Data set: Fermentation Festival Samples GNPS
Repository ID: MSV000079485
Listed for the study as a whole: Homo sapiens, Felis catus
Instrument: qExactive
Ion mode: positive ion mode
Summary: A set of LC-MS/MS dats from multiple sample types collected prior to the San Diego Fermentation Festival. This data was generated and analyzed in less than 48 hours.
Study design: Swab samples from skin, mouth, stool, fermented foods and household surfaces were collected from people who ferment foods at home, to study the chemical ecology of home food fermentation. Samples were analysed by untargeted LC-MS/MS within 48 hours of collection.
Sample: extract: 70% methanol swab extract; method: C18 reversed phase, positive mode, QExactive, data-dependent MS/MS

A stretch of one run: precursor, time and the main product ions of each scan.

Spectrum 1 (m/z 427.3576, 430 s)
107.0859 0.40,
109.1014 0.72,
111.0806 0.43,
121.1012 0.58,
133.1011 0.35,
135.1167 0.40,
137.1323 0.36,
149.1325 0.31,
177.1635 1.00,
189.1637 0.38,
191.1791 0.33,
203.1792 0.42,
409.3457 0.66,
427.3571 1.00

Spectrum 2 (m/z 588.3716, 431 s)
165.0180 0.09,
190.9972 0.09,
209.0077 0.36,
237.0025 1.00,
255.0129 0.65,
311.0756 0.05

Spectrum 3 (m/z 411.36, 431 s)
107.0857 0.21,
109.1013 0.35,
121.1011 0.25,
133.1011 0.23,
135.1166 0.23,
145.1010 0.28,
147.1166 0.29,
157.1010 0.36,
159.1165 0.50,
161.1321 0.28,
173.1322 0.23,
253.1947 0.25,
393.3510 0.97,
411.3622 1.00

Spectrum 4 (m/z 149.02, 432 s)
105.0337 0.76,
121.0286 0.15,
149.0232 1.00

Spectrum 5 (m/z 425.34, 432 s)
107.0857 0.28,
109.1013 0.67,
119.0857 0.21,
121.1011 0.42,
123.1168 0.34,
127.1117 0.30,
133.1010 0.32,
135.1166 0.40,
147.1166 0.34,
149.1322 0.28,
159.1169 0.25,
161.1322 0.24,
203.1790 0.28,
425.3380 1.00

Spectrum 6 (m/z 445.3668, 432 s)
107.0857 0.44,
109.1014 0.50,
121.1012 0.40,
123.1168 0.33,
133.1011 0.33,
135.1166 0.35,
145.1011 0.50,
251.1789 0.37,
269.1895 0.53,
287.1997 0.65,
391.3354 0.42,
409.3457 0.76,
427.3563 1.00,
445.3677 0.43

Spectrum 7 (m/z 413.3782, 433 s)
107.0858 0.32,
109.1015 0.39,
121.1012 0.36,
133.1011 0.41,
135.1167 0.66,
145.1010 0.33,
147.1167 0.34,
149.1324 0.29,
159.1165 0.67,
161.1322 0.34,
163.1481 0.35,
173.1320 0.35,
275.2727 0.45,
395.3691 1.00

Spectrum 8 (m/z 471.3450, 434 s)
107.0855 0.29,
109.1015 0.37,
121.1012 0.45,
123.1168 0.23,
135.1165 0.28,
137.1321 0.22,
147.1166 0.30,
161.1322 0.50,
191.1789 0.35,
217.1948 0.22,
231.2104 0.77,
395.3671 0.23,
453.3312 0.28,
471.3476 1.00

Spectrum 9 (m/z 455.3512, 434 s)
107.0857 0.13,
109.1014 0.29,
121.1013 0.21,
123.1166 0.14,
133.1011 0.11,
135.1168 0.15,
137.1322 0.12,
147.1164 0.13,
205.1954 0.16,
217.1582 0.24,
217.1935 0.11,
395.3307 0.27,
437.3401 1.00,
455.3486 0.74

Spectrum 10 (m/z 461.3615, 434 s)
107.0858 0.62,
109.1014 0.60,
119.0858 0.28,
121.1010 0.58,
123.1168 0.51,
133.1009 0.50,
135.1167 0.31,
139.0751 0.32,
167.0697 0.47,
379.3364 0.65,
397.3459 1.00,
415.3557 0.90,
425.3411 0.66,
443.3516 1.00

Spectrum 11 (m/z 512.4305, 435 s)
110.0968 0.13,
111.0809 0.06,
120.0809 0.10,
121.0652 0.09,
126.0914 0.21,
138.0912 1.00,
139.0751 0.21,
156.1018 0.76,
174.1123 0.29,
175.1477 0.07,
203.1785 0.07,
311.2951 0.07,
494.4196 0.56,
512.4332 0.39

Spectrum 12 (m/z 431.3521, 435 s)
107.0859 0.29,
109.1014 0.39,
121.1014 0.32,
123.1168 0.17,
135.1167 0.64,
145.1011 0.20,
149.1324 0.25,
163.1477 0.43,
177.1637 0.26,
269.1892 0.19,
275.2729 1.00,
287.1996 0.21,
367.3363 0.21,
413.3338 0.41

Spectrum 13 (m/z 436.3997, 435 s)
107.0704 0.12,
133.0859 1.00,
151.0964 0.19,
177.1116 0.12,
195.1224 0.41,
401.3417 0.10

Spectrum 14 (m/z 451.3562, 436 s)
107.0857 0.24,
109.1014 0.32,
121.1012 0.30,
123.1168 0.21,
137.1323 0.31,
175.1479 0.30,
177.1635 0.24,
187.1479 0.87,
189.1635 0.33,
201.1634 1.00,
203.1792 0.51,
215.1791 0.30,
241.1946 0.29,
391.3350 0.53

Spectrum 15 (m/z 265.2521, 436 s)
107.0858 0.37,
109.1013 0.55,
111.0809 0.10,
111.1170 0.31,
121.1012 0.71,
123.1168 0.42,
135.1168 0.77,
149.1321 0.51,
163.1477 0.30,
165.1639 0.11,
177.0913 0.10,
177.1638 0.21,
247.2415 0.97,
265.2523 1.00

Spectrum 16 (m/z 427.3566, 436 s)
107.0857 0.30,
109.1014 1.00,
121.1012 0.55,
123.1169 0.32,
135.1167 0.42,
137.1323 0.24,
147.1165 0.21,
149.1323 0.48,
153.0907 0.26,
205.1948 1.00,
217.1947 0.26,
231.2102 0.27,
409.3455 0.23,
427.3566 0.73

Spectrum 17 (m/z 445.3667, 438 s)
107.0857 0.42,
109.1013 0.67,
111.1169 0.37,
121.1012 0.43,
133.1008 0.35,
135.1168 0.41,
145.1009 0.44,
147.1165 0.45,
173.0957 0.36,
269.1892 0.35,
381.3513 0.67,
409.3446 1.00,
427.3542 0.85,
445.3724 0.47

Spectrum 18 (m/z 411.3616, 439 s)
107.0857 0.23,
109.0652 0.21,
109.1014 0.39,
123.1168 0.25,
133.1010 0.24,
135.1166 0.23,
145.1013 0.21,
147.1167 0.32,
157.1014 0.25,
159.1167 0.46,
161.1323 0.27,
173.1323 0.31,
393.3524 0.68,
411.3655 1.00

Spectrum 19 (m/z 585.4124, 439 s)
109.1013 0.04,
177.0178 0.14,
195.0279 0.04,
205.0124 0.22,
223.0231 0.75,
241.0338 0.08,
251.0186 0.18,
269.0282 0.30,
279.0852 0.13,
424.3651 0.04,
585.4117 1.00

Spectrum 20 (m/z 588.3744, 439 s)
133.0855 0.06,
165.0180 0.07,
190.9973 0.11,
209.0079 1.00,
227.0182 0.11,
237.0024 0.87,
255.0131 0.76,
265.0698 0.17

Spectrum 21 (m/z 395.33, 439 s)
105.0702 0.36,
107.0857 0.38,
109.1013 0.41,
121.1013 0.30,
123.1169 0.33,
131.0853 0.31,
133.1012 0.63,
145.1010 0.94,
147.1166 0.66,
159.1167 1.00,
161.1321 0.26,
173.1322 0.37,
199.1479 0.33,
213.1634 0.34

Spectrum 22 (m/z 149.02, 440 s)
105.0338 0.72,
107.0858 0.03,
121.0285 0.16,
121.1011 0.03,
131.0495 0.03,
149.0233 1.00

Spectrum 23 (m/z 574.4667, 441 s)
108.0810 0.08,
109.0650 0.07,
111.0808 0.06,
124.0756 0.06,
136.0755 0.21,
137.0596 0.36,
142.0861 0.29,
154.0860 1.00,
155.0699 0.18,
172.0965 0.76,
190.1072 0.33,
520.4332 0.11,
538.4458 0.52,
556.4559 0.31

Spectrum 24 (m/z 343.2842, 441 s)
101.0236 1.00,
105.0338 0.12,
119.0341 0.12,
163.0751 0.17

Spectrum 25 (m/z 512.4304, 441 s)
110.0967 0.08,
120.0810 0.10,
121.0651 0.11,
126.0913 0.28,
138.0912 1.00,
139.0755 0.14,
154.0865 0.11,
156.1018 0.66,
174.1123 0.21,
476.4089 0.07,
494.4194 0.49,
512.4341 0.28

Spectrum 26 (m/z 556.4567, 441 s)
109.1012 0.07,
121.0648 0.09,
123.1170 0.08,
126.0913 0.15,
138.0912 1.00,
139.0750 0.20,
154.0857 0.16,
156.1015 0.75,
172.0971 0.06,
174.1126 0.27,
214.1070 0.14,
502.4252 0.09,
520.4368 0.21,
538.4459 0.38

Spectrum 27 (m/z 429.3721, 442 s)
107.0858 0.27,
109.1015 0.43,
121.1012 0.26,
123.1170 0.28,
133.1011 0.30,
135.1167 0.29,
145.1010 0.28,
147.1167 0.32,
157.1010 0.37,
159.1166 0.29,
253.1948 0.31,
393.3513 1.00,
411.3622 0.89,
429.3748 0.31

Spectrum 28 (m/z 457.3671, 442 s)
109.1013 0.10,
121.1013 0.08,
123.1169 0.12,
137.1324 0.31,
175.1479 0.15,
221.1533 0.12,
243.2103 0.39,
245.2258 0.09,
301.2158 0.25,
303.2313 0.12,
393.3507 0.15,
411.3616 0.40,
421.3458 0.14,
439.3564 1.00

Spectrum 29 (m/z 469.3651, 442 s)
107.0857 0.17,
109.1015 0.48,
121.1011 0.21,
123.1170 0.43,
133.1013 0.18,
137.1324 1.00,
149.1324 0.22,
171.1165 0.20,
173.1322 0.29,
179.1793 0.18,
189.1644 0.19,
201.1638 0.34,
351.3043 0.33,
409.3447 0.34

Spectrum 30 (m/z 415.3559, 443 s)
107.0858 0.35,
109.1014 0.22,
121.1012 0.13,
123.1167 0.11,
133.1008 0.14,
135.1167 0.12,
137.1324 0.12,
147.1165 0.16,
149.1319 0.13,
159.1165 0.13,
239.1792 0.12,
379.3362 0.28,
397.3454 0.46,
415.3560 1.00

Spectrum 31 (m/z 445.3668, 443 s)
107.0854 0.35,
109.1014 0.59,
121.1013 0.35,
123.1170 0.46,
145.1012 0.35,
147.1166 0.88,
149.1324 0.39,
193.1222 0.47,
199.1483 0.33,
241.1952 0.51,
245.1533 0.33,
381.3512 1.00,
409.3460 0.42,
427.3577 0.61

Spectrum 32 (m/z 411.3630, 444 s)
107.0706 0.16,
107.0858 0.19,
109.0649 0.14,
109.1014 0.21,
119.0855 0.14,
121.1013 0.15,
123.1167 0.14,
145.1009 0.18,
147.1167 0.15,
157.1013 0.29,
159.1166 0.20,
161.1322 0.17,
393.3517 0.37,
411.3621 1.00

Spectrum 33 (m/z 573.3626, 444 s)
165.0178 0.06,
167.0338 0.06,
183.0288 0.11,
211.0236 0.13,
239.0185 0.06,
257.0287 1.00

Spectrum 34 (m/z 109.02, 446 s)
103.8776 1.00,
107.0857 0.90

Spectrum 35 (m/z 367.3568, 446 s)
107.0859 0.48,
109.1013 0.64,
111.1170 0.41,
121.1011 0.85,
123.1166 0.38,
125.0961 0.29,
135.1167 1.00,
139.1115 0.37,
145.1010 0.22,
149.1322 0.69,
153.1270 0.25,
163.1475 0.46,
177.1637 0.30,
331.3342 0.26

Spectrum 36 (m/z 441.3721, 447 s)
107.0858 0.34,
109.1014 0.66,
121.1012 0.45,
123.1169 0.39,
135.1167 0.30,
147.1166 0.30,
149.1324 0.30,
161.1322 0.27,
175.1481 0.25,
203.1792 1.00,
205.1587 0.33,
217.1947 0.39,
423.3602 0.51,
441.3746 0.80

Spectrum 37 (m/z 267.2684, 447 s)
107.0851 0.05,
109.1014 1.00,
111.0803 0.07,
111.1170 0.26,
121.1009 0.04,
123.1170 0.33,
137.1325 0.09

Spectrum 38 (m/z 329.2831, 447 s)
107.0859 0.37,
109.1013 0.54,
119.0858 0.29,
121.1013 0.50,
123.1169 0.27,
133.1013 0.47,
135.1167 0.36,
149.1322 0.28,
161.1323 0.27,
175.1478 1.00,
189.1636 1.00,
207.1740 0.54,
311.2724 0.48,
329.2836 0.33

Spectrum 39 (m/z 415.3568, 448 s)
109.1014 0.31,
121.0648 0.34,
121.1014 0.21,
123.1170 0.19,
133.1013 0.19,
135.1166 0.22,
145.1009 0.16,
149.1324 0.17,
157.1011 0.23,
159.1172 0.17,
199.1478 0.16,
379.3355 0.61,
397.3459 1.00,
415.3557 0.65

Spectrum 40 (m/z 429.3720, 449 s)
107.0858 0.12,
109.1012 0.18,
121.1014 0.12,
133.1010 0.12,
135.1168 0.10,
145.1013 0.11,
147.1164 0.10,
159.1166 0.15,
161.1325 0.10,
213.1635 0.12,
303.2688 0.17,
393.3510 0.22,
411.3624 0.39,
429.3728 1.00

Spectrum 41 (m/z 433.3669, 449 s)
107.0858 0.20,
109.1013 0.25,
121.0650 0.47,
123.1170 0.19,
135.1167 0.18,
145.1013 0.16,
147.1169 0.19,
215.1797 0.16,
339.3037 0.23,
355.3369 0.28,
357.3140 0.24,
369.3517 0.17,
397.3459 0.47,
415.3568 1.00

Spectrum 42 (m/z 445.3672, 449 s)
107.0857 0.48,
109.1014 0.53,
121.1013 0.43,
123.1169 0.36,
135.1168 0.35,
145.1010 0.46,
251.1794 0.39,
255.1740 0.35,
269.1897 0.56,
273.1845 0.43,
287.2000 1.00,
391.3356 0.41,
409.3458 0.68,
427.3564 0.93

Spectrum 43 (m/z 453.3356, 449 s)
107.0859 0.06,
109.1014 0.13,
121.1012 0.08,
123.1169 0.12,
135.1167 0.06,
137.1324 0.25,
215.1791 0.07,
243.2107 0.08,
297.1855 0.08,
393.3567 0.09,
407.3306 0.13,
417.3145 0.10,
435.3235 0.59,
453.3340 1.00

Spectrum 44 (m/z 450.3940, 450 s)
121.0650 0.13,
161.0956 0.05,
257.1896 0.06,
339.3038 0.11,
355.3349 0.09,
357.3157 0.08,
369.3505 0.05,
379.3345 0.04,
387.3611 0.05,
397.3461 0.36,
415.3563 1.00

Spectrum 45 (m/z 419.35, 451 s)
107.0859 0.55,
109.1014 0.60,
111.1171 0.34,
119.0860 0.39,
121.1011 0.39,
133.1009 0.41,
135.1167 0.48,
147.1166 0.35,
161.1321 0.42,
179.1067 0.81,
193.1220 0.36,
261.1837 0.48,
383.3299 0.36,
401.3417 1.00

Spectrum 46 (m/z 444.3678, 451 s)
109.1014 0.16,
111.1169 0.07,
113.0599 0.04,
115.0755 0.09,
123.1168 0.08,
125.0597 1.00,
137.1323 0.04,
143.0701 0.63,
267.2678 0.08

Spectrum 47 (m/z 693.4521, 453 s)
125.0960 0.03,
189.1120 0.04,
211.0938 0.24,
227.1273 0.11,
249.1098 0.04,
437.2138 0.20,
483.3669 0.05,
505.3492 0.40,
693.4531 1.00

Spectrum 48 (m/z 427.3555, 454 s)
107.0857 0.08,
109.1014 0.15,
111.1171 0.06,
123.1168 0.12,
125.0597 0.25,
135.1168 0.07,
143.0701 0.14,
145.1011 0.10,
147.1167 0.08,
159.1165 0.07,
173.0958 0.09,
381.3512 0.17,
409.3445 0.14,
427.3562 1.00

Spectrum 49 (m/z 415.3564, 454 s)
107.0857 0.03,
109.1014 0.04,
123.1168 0.03,
133.1014 0.03,
135.1169 0.03,
157.1010 0.03,
159.1168 0.06,
163.1112 0.02,
163.1480 0.02,
175.1116 0.09,
253.1941 0.03,
379.3353 0.11,
397.3456 0.22,
415.3563 1.00

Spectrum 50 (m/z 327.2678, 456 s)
107.0858 0.61,
109.1014 0.90,
119.0855 0.35,
121.1013 1.00,
133.1012 0.64,
135.1167 0.30,
147.1166 0.28,
159.1165 0.29,
175.1479 0.45,
189.1631 0.28,
201.1633 0.30,
205.1585 0.52,
241.1944 0.37,
327.2679 0.87

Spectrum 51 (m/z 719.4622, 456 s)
109.1018 0.02,
125.0958 0.04,
133.0857 0.07,
189.1113 0.03,
211.0938 0.23,
227.1273 0.10,
239.0175 0.02,
249.1078 0.02,
264.9969 0.02,
311.0038 0.02,
437.2126 0.17,
509.3824 0.04,
531.3645 0.35,
719.4689 1.00

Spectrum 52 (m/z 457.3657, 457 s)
107.0858 0.10,
109.1012 0.16,
121.1014 0.13,
123.1167 0.15,
133.1012 0.08,
135.1169 0.11,
149.1322 0.10,
161.1322 0.08,
163.1483 0.11,
191.1793 0.09,
219.1745 0.12,
287.2367 0.09,
439.3586 0.14,
457.3649 1.00

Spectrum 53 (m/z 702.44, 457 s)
177.0184 0.07,
221.0075 0.04,
223.0234 0.41,
249.0025 0.29,
251.0182 0.09,
267.0130 0.25,
295.0081 1.00,
313.0185 0.35

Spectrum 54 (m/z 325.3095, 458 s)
107.0857 0.50,
109.1015 0.51,
111.0807 0.53,
115.0755 0.43,
121.1014 0.71,
123.1168 0.36,
125.0961 0.73,
135.1167 0.87,
139.1116 0.67,
149.1323 1.00,
153.1273 0.65,
163.1479 0.70,
167.1429 0.46,
177.1635 0.48

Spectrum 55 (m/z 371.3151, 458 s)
101.0600 0.56,
111.0443 0.85,
129.0546 1.00,
147.0650 0.36

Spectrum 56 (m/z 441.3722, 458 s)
107.0858 0.25,
109.1014 0.46,
121.1013 0.30,
123.1170 0.25,
135.1167 0.34,
149.1324 0.24,
161.1322 0.25,
163.1479 0.25,
191.1792 0.25,
201.1635 0.34,
231.2102 0.37,
405.3511 0.50,
423.3622 1.00,
441.3710 0.42

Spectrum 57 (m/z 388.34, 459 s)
101.0600 0.33,
111.0442 0.61,
129.0546 1.00,
147.0650 0.52

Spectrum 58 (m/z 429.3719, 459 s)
109.1014 0.19,
123.1168 0.14,
133.1011 0.14,
135.1167 0.13,
145.1011 0.12,
147.1167 0.14,
149.0960 0.12,
159.1166 0.18,
177.1271 0.56,
253.1942 0.14,
271.2051 0.17,
393.3512 0.35,
411.3617 1.00,
429.3709 0.57

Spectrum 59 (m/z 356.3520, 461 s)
100.0760 0.46,
107.0859 0.42,
109.1014 0.49,
111.0808 0.42,
111.1170 1.00,
114.0916 0.53,
121.1013 0.58,
123.1167 0.28,
125.0964 0.34,
135.1167 0.84,
149.1322 0.38,
163.1484 0.29,
338.3408 0.63,
356.3518 0.31

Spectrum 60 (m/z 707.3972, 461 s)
475.1930 0.08,
503.1847 0.04,
505.2772 0.10,
521.1965 0.08,
533.2688 0.05,
549.2635 0.04,
551.2802 0.04,
577.2617 0.26,
595.2719 0.07,
605.3281 0.10,
607.3417 0.05,
633.3215 0.06,
651.3340 0.48,
707.3918 1.00

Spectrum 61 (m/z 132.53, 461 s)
101.0114 0.10,
105.0703 0.09,
115.9642 0.10,
117.9596 1.00,
118.9677 0.24

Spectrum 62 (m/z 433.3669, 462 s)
107.0858 0.45,
109.1013 0.49,
111.1172 0.45,
123.1171 0.41,
147.1168 0.49,
153.0912 0.43,
159.1166 0.47,
179.1065 0.74,
207.1381 0.82,
221.1531 0.70,
233.1533 0.46,
261.1844 0.93,
275.1997 0.73,
415.3562 1.00

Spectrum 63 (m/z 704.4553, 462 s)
207.0289 0.05,
225.0391 0.22,
251.0183 0.08,
269.0288 0.07,
297.0236 1.00,
315.0340 0.27

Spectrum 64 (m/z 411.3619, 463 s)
109.1013 0.16,
135.1166 0.12,
157.1010 0.38,
159.1167 0.22,
171.1166 0.12,
175.1115 0.14,
199.1478 0.13,
211.1477 0.18,
225.1633 0.13,
229.1583 0.12,
239.1790 0.12,
253.1947 0.21,
393.3511 1.00,
411.3623 0.89

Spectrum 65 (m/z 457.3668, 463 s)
107.0858 0.31,
109.1013 1.00,
121.1014 0.76,
123.1169 0.63,
133.1017 0.41,
135.1169 0.51,
137.1323 0.49,
189.1633 0.41,
205.1947 0.33,
219.1380 0.35,
397.3463 0.82,
423.3630 0.52,
439.3557 0.74,
457.3686 0.60

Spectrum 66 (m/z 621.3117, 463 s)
147.1170 0.06,
159.0798 0.07,
215.1428 0.15,
223.0516 1.00,
241.0618 0.15,
271.2052 0.24,
279.1140 0.52,
297.1253 0.08,
335.1776 0.09,
397.0596 0.23,
433.1533 0.14,
453.1219 0.72,
509.1843 0.56,
621.3079 0.18

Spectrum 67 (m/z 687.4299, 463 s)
179.0334 0.08,
207.0286 0.08,
223.0240 0.04,
225.0392 0.30,
251.0189 0.12,
269.0284 0.12,
297.0235 1.00,
315.0338 0.17

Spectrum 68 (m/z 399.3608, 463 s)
105.0702 0.33,
107.0860 0.27,
109.1015 0.59,
121.1014 0.32,
123.1168 0.30,
133.1012 0.41,
135.1167 0.40,
145.1010 0.38,
147.1166 0.53,
159.1166 0.70,
161.1322 0.38,
199.1481 0.28,
381.3522 1.00,
399.3618 0.27

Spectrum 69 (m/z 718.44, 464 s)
237.0026 0.72,
239.0909 1.00,
255.0134 0.46,
264.9970 0.34,
267.0862 0.48,
283.0081 0.22,
293.0648 0.55,
295.1530 0.48,
311.0015 0.34,
311.0753 0.70,
323.1485 0.32,
349.1277 0.46,
367.1381 0.61,
423.2009 0.99

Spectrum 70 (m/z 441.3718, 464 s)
107.0857 0.34,
109.1014 0.56,
121.1012 0.47,
123.1169 0.37,
133.1009 0.25,
135.1167 0.47,
137.1325 0.26,
149.1324 0.37,
161.1320 0.28,
175.1478 0.29,
191.1792 0.25,
405.3510 0.42,
423.3616 0.60,
441.3754 1.00

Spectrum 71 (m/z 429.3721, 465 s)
107.0857 0.04,
109.1013 0.06,
123.1168 0.04,
135.1166 0.04,
147.1165 0.04,
157.1009 0.05,
159.1165 0.06,
175.1114 0.12,
229.1583 0.04,
253.1945 0.05,
271.2050 0.04,
393.3507 0.14,
411.3612 0.29,
429.3719 1.00

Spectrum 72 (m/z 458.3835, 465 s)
109.1015 0.17,
111.1171 0.10,
115.0755 0.09,
123.1169 0.09,
125.0597 1.00,
143.0702 0.72,
440.4091 0.20

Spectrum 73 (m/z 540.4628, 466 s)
110.0966 0.11,
111.0806 0.05,
120.0811 0.08,
121.0650 0.09,
126.0914 0.23,
138.0912 1.00,
139.0751 0.18,
156.1017 0.75,
174.1122 0.28,
504.4405 0.06,
522.4509 0.56,
540.4633 0.36

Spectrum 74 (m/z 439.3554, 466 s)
109.1014 0.35,
119.0856 0.18,
121.1012 0.28,
123.1167 0.27,
135.1165 0.17,
137.1324 0.18,
147.1169 0.19,
149.1327 0.24,
159.1169 0.15,
177.1270 0.20,
189.1643 0.23,
207.1739 0.21,
421.3446 0.42,
439.3552 1.00

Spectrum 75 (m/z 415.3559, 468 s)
107.0858 0.28,
109.1014 0.38,
123.1169 0.28,
135.1166 0.26,
145.1010 0.28,
157.1011 0.26,
159.1166 0.29,
175.1116 0.38,
229.1581 0.28,
257.1895 0.32,
343.2986 0.27,
379.3351 0.40,
397.3447 1.00,
415.3548 0.29

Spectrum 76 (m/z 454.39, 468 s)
154.1225 0.06,
155.1066 0.10,
196.1330 0.13,
406.3672 0.14,
418.3669 0.09,
436.3779 1.00

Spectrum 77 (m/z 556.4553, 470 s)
109.0649 0.09,
111.0806 0.19,
131.0859 0.08,
135.0800 0.06,
136.0756 0.22,
137.0597 0.22,
142.0861 0.34,
145.1015 0.09,
153.0901 0.09,
154.0859 1.00,
172.0966 0.53,
190.1077 0.20,
538.4447 0.26,
556.4499 0.10

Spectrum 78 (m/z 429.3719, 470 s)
105.0701 0.04,
107.0859 0.05,
109.1013 0.08,
123.1171 0.04,
135.1166 0.06,
147.1167 0.05,
157.1009 0.06,
159.1168 0.08,
175.1115 0.10,
253.1948 0.05,
271.2043 0.04,
393.3507 0.17,
411.3611 0.27,
429.3720 1.00

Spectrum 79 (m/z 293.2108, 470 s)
133.1012 0.05,
149.0959 0.05,
151.1116 1.00,
159.1164 0.05,
163.1114 0.08,
165.1269 0.05,
177.1272 0.12,
223.1323 0.07,
275.2000 0.07,
293.2105 0.14

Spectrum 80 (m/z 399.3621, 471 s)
101.0599 0.26,
105.0699 0.24,
109.1013 0.96,
111.0444 0.28,
121.1014 0.36,
123.0805 0.98,
123.1173 0.27,
129.0550 0.23,
133.1011 0.59,
135.1168 0.24,
147.1170 0.30,
159.1165 0.85,
161.1326 0.29,
381.3505 1.00

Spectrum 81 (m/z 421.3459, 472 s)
109.1014 0.06,
121.1012 0.09,
135.1166 0.04,
159.1163 0.06,
173.1322 0.27,
175.1478 0.13,
191.1792 0.09,
199.1478 0.07,
217.1584 1.00,
421.3450 0.07

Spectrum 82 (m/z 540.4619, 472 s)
110.0967 0.09,
111.0807 0.05,
120.0809 0.09,
121.0650 0.10,
126.0913 0.22,
138.0912 1.00,
139.0751 0.18,
156.1017 0.76,
174.1124 0.31,
378.3762 0.04,
384.3816 0.04,
522.4507 0.55,
540.4633 0.33

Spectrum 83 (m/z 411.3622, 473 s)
107.0856 0.14,
109.1014 0.27,
121.1011 0.17,
123.1170 0.21,
135.1167 0.18,
145.1011 0.20,
147.1165 0.22,
157.1012 0.24,
159.1167 0.32,
161.1322 0.15,
175.1114 0.19,
253.1946 0.14,
393.3512 0.55,
411.3627 1.00

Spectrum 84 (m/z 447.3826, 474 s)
109.1018 0.26,
111.1170 0.17,
121.1013 0.20,
131.0855 0.20,
135.1167 0.23,
145.1014 0.28,
147.1165 0.23,
149.1322 0.19,
157.1012 0.34,
159.1167 0.38,
173.1320 0.33,
175.1120 0.17,
393.3514 1.00,
411.3622 0.41

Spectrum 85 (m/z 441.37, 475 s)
107.0856 0.38,
109.1014 0.59,
119.0856 0.29,
121.1012 0.44,
123.1167 0.36,
133.1010 0.31,
135.1168 0.32,
203.1791 0.79,
205.1585 0.46,
217.1947 0.44,
221.1899 0.44,
315.1560 0.40,
423.3618 1.00,
441.3691 0.47

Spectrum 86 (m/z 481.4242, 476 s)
107.0855 0.17,
109.1013 1.00,
111.1172 0.38,
119.0855 0.39,
121.1013 0.39,
123.1167 0.44,
133.1016 0.53,
135.1164 0.26,
137.0961 0.31,
147.1164 0.49,
151.1116 0.33,
161.1321 0.39,
163.1480 0.16,
463.4128 0.29

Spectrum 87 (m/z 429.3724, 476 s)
109.1013 0.31,
123.1168 0.18,
127.0754 0.21,
133.1010 0.24,
135.1166 0.18,
147.1166 0.23,
149.1323 0.18,
157.1009 0.28,
159.1165 0.25,
175.1116 0.23,
253.1947 0.21,
393.3504 0.72,
411.3611 1.00,
429.3714 0.52

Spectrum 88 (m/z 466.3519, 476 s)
105.0337 0.17,
149.0595 0.94,
163.0751 0.15,
269.2469 0.15,
283.2625 1.00

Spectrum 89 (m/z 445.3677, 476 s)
110.0727 0.10,
152.0827 0.13,
359.0284 0.04,
413.3411 0.17,
428.3641 1.00

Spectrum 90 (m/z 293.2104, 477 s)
107.0856 0.27,
119.0858 0.22,
125.0961 0.20,
145.1012 0.22,
149.0229 0.65,
149.0960 0.58,
151.1115 1.00,
159.1164 0.18,
163.1114 0.88,
177.1274 0.19,
205.1221 0.28,
223.1326 0.81,
275.2000 0.52,
293.2105 0.63

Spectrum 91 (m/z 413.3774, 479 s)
105.0703 0.39,
109.1012 0.29,
121.1011 0.25,
123.0806 0.30,
133.1013 0.28,
135.1169 0.27,
145.1008 0.30,
147.1167 0.40,
159.1165 0.71,
161.1322 0.33,
173.1325 0.36,
213.1632 0.36,
395.3671 1.00,
413.3801 0.38
